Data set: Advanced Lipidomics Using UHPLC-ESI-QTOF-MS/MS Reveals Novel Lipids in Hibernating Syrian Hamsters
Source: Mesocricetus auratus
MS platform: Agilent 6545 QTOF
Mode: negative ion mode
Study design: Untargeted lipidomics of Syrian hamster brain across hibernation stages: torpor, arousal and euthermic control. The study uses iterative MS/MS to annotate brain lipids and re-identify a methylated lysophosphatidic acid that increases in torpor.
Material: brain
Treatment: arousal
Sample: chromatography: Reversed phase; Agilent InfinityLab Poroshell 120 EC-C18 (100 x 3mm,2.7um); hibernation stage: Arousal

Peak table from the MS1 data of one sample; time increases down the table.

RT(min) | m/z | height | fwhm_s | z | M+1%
12.23 | 909.644 | 1.3e3 | 6 | - | -
12.23 | 878.625 | 1.3e3 | 3 | - | -
12.23 | 882.619 | 1.2e3 | 2 | - | -
12.23 | 1064.721 | 8.8e2 | 2 | - | -
12.24 | 770.606 | 4.9e3 | 4 | 1 | 61
12.24 | 796.622 | 4.3e3 | 4 | 1 | 57
12.24 | 852.612 | 1.5e3 | 4 | 1 | 60
12.24 | 271.227 | 1.3e3 | 88 | - | -
12.24 | 1519.957 | 1.2e3 | 3 | - | -
12.24 | 653.593 | 9.2e2 | 3 | - | -
12.25 | 565.519 | 2.1e3 | 33 | - | -
12.25 | 989.775 | 1.6e3 | 3 | - | -
12.25 | 883.687 | 9.4e2 | 2 | - | -
12.25 | 1048.756 | 8.9e2 | 3 | - | -
12.26 | 1026.773 | 1.7e3 | 4 | 1 | 78
12.27 | 830.587 | 2.7e3 | 57 | - | -
12.27 | 898.734 | 2.2e3 | 3 | 1 | 67
12.27 | 581.529 | 2.0e3 | 3 | 1 | 59
12.27 | 410.407 | 2.0e3 | 34 | - | -
12.27 | 677.568 | 1.6e3 | 4 | - | -
12.27 | 338.238 | 1.1e3 | 122 | - | -
12.27 | 1545.974 | 1.1e3 | 4 | 1 | 102
12.27 | 728.618 | 9.3e2 | 3 | - | -
12.27 | 926.690 | 4.3e3 | 3 | 1 | 54
12.27 | 1036.724 | 2.7e3 | 3 | 1 | 73
12.27 | 938.756 | 2.3e3 | 3 | 1 | 66
12.27 | 669.568 | 1.2e3 | 4 | 1 | 69
12.27 | 972.680 | 1.1e3 | 2 | - | -
12.27 | 866.589 | 8.9e2 | 5 | - | -
12.28 | 626.359 | 3.7e3 | 4 | 1 | 48
12.28 | 1496.966 | 1.6e3 | 5 | - | -
12.28 | 1058.706 | 1.5e3 | 3 | 1 | 72
12.28 | 899.683 | 1.5e3 | 3 | - | -
12.28 | 809.580 | 1.3e3 | 72 | - | -
12.28 | 758.638 | 8.2e2 | 3 | - | -
12.28 | 1010.703 | 7.9e2 | 4 | - | -
12.29 | 762.622 | 6.1e3 | 3 | 1 | 49
12.29 | 990.788 | 5.6e3 | 3 | 1 | 64
12.29 | 741.603 | 5.5e3 | 4 | 1 | 52
12.29 | 695.582 | 2.1e3 | 5 | - | -
12.29 | 984.688 | 1.3e3 | 4 | - | -
12.29 | 1517.944 | 1.0e3 | 4 | 1 | 96
12.29 | 720.594 | 9.9e2 | 4 | - | -
12.29 | 580.538 | 9.7e2 | 15 | - | -
12.29 | 782.687 | 8.2e2 | 2 | - | -
12.30 | 902.685 | 2.8e3 | 6 | - | -
12.30 | 884.719 | 2.4e3 | 2 | 1 | 59
12.30 | 658.589 | 2.1e3 | 3 | 1 | 36
12.30 | 648.629 | 1.8e3 | 3 | - | -
12.30 | 860.672 | 1.2e3 | 3 | 1 | 68
12.31 | 409.404 | 5.8e3 | 34 | - | -
12.31 | 691.544 | 3.2e3 | 4 | 1 | 49
12.31 | 736.607 | 1.8e3 | 3 | - | -
12.31 | 755.652 | 1.7e3 | 5 | - | -
12.31 | 1521.975 | 1.7e3 | 5 | 1 | 96
12.31 | 1543.960 | 1.3e3 | 2 | - | -
12.31 | 1445.944 | 1.1e3 | 12 | - | -
12.31 | 721.599 | 1.0e3 | 4 | - | -
12.31 | 625.573 | 9.7e2 | 11 | - | -
12.31 | 824.694 | 7.7e2 | 2 | - | -
12.32 | 752.676 | 4.7e3 | 4 | 1 | 52
12.32 | 217.002 | 3.6e3 | 125 | - | -
12.32 | 696.605 | 3.6e3 | 3 | - | -
12.32 | 666.638 | 2.4e3 | 3 | 1 | 42
12.32 | 774.623 | 2.2e3 | 3 | - | -
12.32 | 734.665 | 2.0e3 | 4 | 1 | 52
12.32 | 660.628 | 1.3e3 | 2 | - | -
12.33 | 670.590 | 5.1e3 | 3 | 1 | 48
12.33 | 729.635 | 4.8e3 | 3 | 1 | 49
12.33 | 724.640 | 4.1e3 | 4 | 1 | 46
12.33 | 702.614 | 3.2e3 | 3 | 1 | 50
12.33 | 780.634 | 2.9e3 | 4 | 1 | 48
12.33 | 727.619 | 2.3e3 | 4 | - | -
12.33 | 652.615 | 2.0e3 | 3 | - | -
12.33 | 728.628 | 1.8e3 | 5 | - | -
12.33 | 634.613 | 1.6e3 | 3 | - | -
12.33 | 831.587 | 1.5e3 | 41 | - | -
12.33 | 688.601 | 1.0e3 | 3 | - | -
12.33 | 566.523 | 9.9e2 | 13 | - | -
12.33 | 773.001 | 8.2e2 | 8 | - | -
12.34 | 664.624 | 4.0e3 | 3 | 1 | 48
12.34 | 748.607 | 4.0e3 | 3 | 1 | 44
12.34 | 1471.962 | 3.2e3 | 4 | 1 | 84
12.34 | 700.601 | 2.2e3 | 4 | 1 | 62
12.34 | 1493.945 | 1.8e3 | 4 | 1 | 97
12.34 | 759.643 | 1.5e3 | 4 | 1 | 53
12.34 | 732.626 | 1.2e3 | 6 | 1 | 55
12.34 | 756.664 | 1.2e3 | 7 | - | -
12.34 | 880.721 | 9.5e2 | 3 | - | -
12.34 | 845.609 | 9.0e2 | 12 | - | -
12.35 | 902.728 | 2.8e3 | 3 | 1 | 51
12.35 | 878.686 | 2.8e3 | 3 | 1 | 61
12.35 | 779.634 | 2.6e3 | 5 | - | -
12.35 | 905.703 | 1.5e3 | 3 | - | -
12.35 | 1008.799 | 1.1e3 | 3 | 1 | 70
12.35 | 871.690 | 9.5e2 | 2 | - | -
12.35 | 270.251 | 7.9e2 | 6 | - | -
12.36 | 866.624 | 4.1e3 | 4 | 1 | 61
12.36 | 890.688 | 3.2e3 | 3 | - | -
12.36 | 914.729 | 2.1e3 | 3 | 1 | 69
